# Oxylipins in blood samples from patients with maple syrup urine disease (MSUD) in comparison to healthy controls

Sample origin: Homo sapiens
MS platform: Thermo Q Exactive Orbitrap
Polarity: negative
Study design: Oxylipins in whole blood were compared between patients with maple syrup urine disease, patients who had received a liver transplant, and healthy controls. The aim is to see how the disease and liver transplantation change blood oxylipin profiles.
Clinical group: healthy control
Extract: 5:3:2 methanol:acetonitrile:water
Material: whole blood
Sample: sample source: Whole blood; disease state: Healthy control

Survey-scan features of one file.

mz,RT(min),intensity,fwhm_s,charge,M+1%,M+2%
146.982,1.16,7.4e4,3,-,-,-
140.058,1.16,6.9e4,4,-,-,-
154.897,1.16,6.2e4,2,-,-,-
218.996,1.16,1.5e5,8,-,-,-
457.091,1.16,7.8e4,2,-,-,-
126.066,1.16,6.1e4,7,-,-,-
195.810,1.17,8.2e4,15,-,-,-
150.055,1.17,7.3e4,3,-,-,-
353.995,1.18,2.6e5,82,-,-,-
381.107,1.18,2.3e5,6,-,-,-
187.097,1.18,2.2e5,18,-,-,-
463.944,1.18,1.5e5,37,-,-,-
315.135,1.18,9.5e4,4,-,-,-
122.060,1.18,7.2e4,3,-,-,-
473.953,1.18,1.4e5,42,-,-,-
256.120,1.18,7.4e4,8,-,-,-
249.099,1.18,6.4e4,3,-,-,-
188.074,1.19,1.2e5,3,-,-,-
374.139,1.19,9.4e4,5,-,-,-
189.854,1.19,7.9e4,49,-,-,-
266.956,1.19,4.0e5,51,-,-,-
532.234,1.19,2.2e5,14,-,-,-
134.060,1.19,2.2e5,7,-,-,-
547.957,1.19,2.2e5,65,-,-,-
492.203,1.19,1.1e5,11,-,-,-
594.877,1.19,9.9e4,13,-,-,-
767.297,1.19,8.5e4,2,-,-,-
167.978,1.19,8.5e4,20,-,-,-
546.213,1.19,8.4e4,4,-,-,-
142.040,1.19,8.1e4,3,-,-,-
376.945,1.19,7.3e4,2,-,-,-
421.185,1.20,2.5e5,11,-,-,-
472.176,1.20,1.4e5,23,-,-,-
234.125,1.20,1.1e5,57,-,-,-
186.113,1.20,2.9e5,9,-,-,-
246.038,1.20,1.7e5,9,-,-,-
144.922,1.20,7.0e4,8,-,-,-
260.115,1.20,6.5e4,3,-,-,-
182.056,1.20,6.4e4,2,-,-,-
411.926,1.21,1.4e5,38,-,-,-
136.931,1.21,8.5e4,25,-,-,-
180.113,1.21,7.2e4,24,-,-,-
127.075,1.23,9.1e4,11,-,-,-
248.909,1.23,7.4e4,19,-,-,-
155.070,1.23,7.3e4,19,-,-,-
214.083,1.23,6.3e4,3,-,-,-
442.163,1.23,9.8e4,11,-,-,-
112.998,1.23,8.5e4,45,-,-,-
327.936,1.23,8.3e4,5,-,-,-
232.109,1.23,7.8e4,12,-,-,-
198.078,1.23,6.4e4,2,-,-,-
129.059,1.23,5.9e4,1,-,-,-
299.090,1.24,1.1e5,6,-,-,-
631.937,1.24,8.5e4,10,-,-,-
576.911,1.24,4.8e5,62,-,-,-
335.874,1.24,4.2e5,54,-,-,-
185.118,1.24,7.1e4,17,-,-,-
495.042,1.24,6.9e4,3,-,-,-
348.905,1.25,2.4e5,40,-,-,-
384.901,1.25,1.4e5,34,-,-,-
209.064,1.25,1.3e5,11,-,-,-
332.928,1.25,1.0e5,40,-,-,-
266.151,1.25,6.2e4,5,-,-,-
229.012,1.25,6.1e4,3,-,-,-
626.888,1.25,1.3e5,54,-,-,-
455.125,1.25,6.9e4,2,-,-,-
227.093,1.25,6.6e4,3,-,-,-
370.886,1.25,6.5e4,4,-,-,-
558.900,1.26,4.7e5,69,1,19,-
108.044,1.26,3.1e5,53,-,-,-
241.119,1.26,2.5e5,53,-,-,-
236.140,1.26,1.4e5,57,-,-,-
211.108,1.26,1.0e5,43,-,-,-
122.060,1.26,8.2e4,29,-,-,-
250.120,1.26,7.6e4,9,-,-,-
226.119,1.26,7.4e4,5,-,-,-
146.982,1.26,6.6e4,6,-,-,-
275.152,1.26,6.5e4,7,-,-,-
207.125,1.26,6.4e4,8,-,-,-
181.097,1.27,2.8e5,57,-,-,-
157.097,1.27,2.4e5,24,-,-,-
308.916,1.27,1.4e5,45,-,-,-
182.081,1.27,1.1e5,40,-,-,-
294.146,1.27,1.1e5,45,-,-,-
248.140,1.27,1.0e5,46,-,-,-
439.130,1.27,9.9e4,13,-,-,-
606.075,1.27,6.4e4,5,-,-,-
321.870,1.28,1.0e5,46,-,-,-
226.918,1.29,1.5e5,62,-,-,-
153.018,1.29,9.1e4,11,-,-,-
150.055,1.29,7.7e4,26,-,-,-
162.077,1.29,6.4e4,4,-,-,-
207.014,1.29,6.1e4,3,-,-,-
189.007,1.30,9.9e4,16,-,-,-
317.864,1.30,9.0e4,17,-,-,-
118.050,1.30,8.1e4,35,-,-,-
173.117,1.30,6.9e4,11,-,-,-
261.914,1.30,6.6e4,4,-,-,-
239.140,1.30,6.2e4,5,-,-,-
193.883,1.31,6.3e4,3,-,-,-
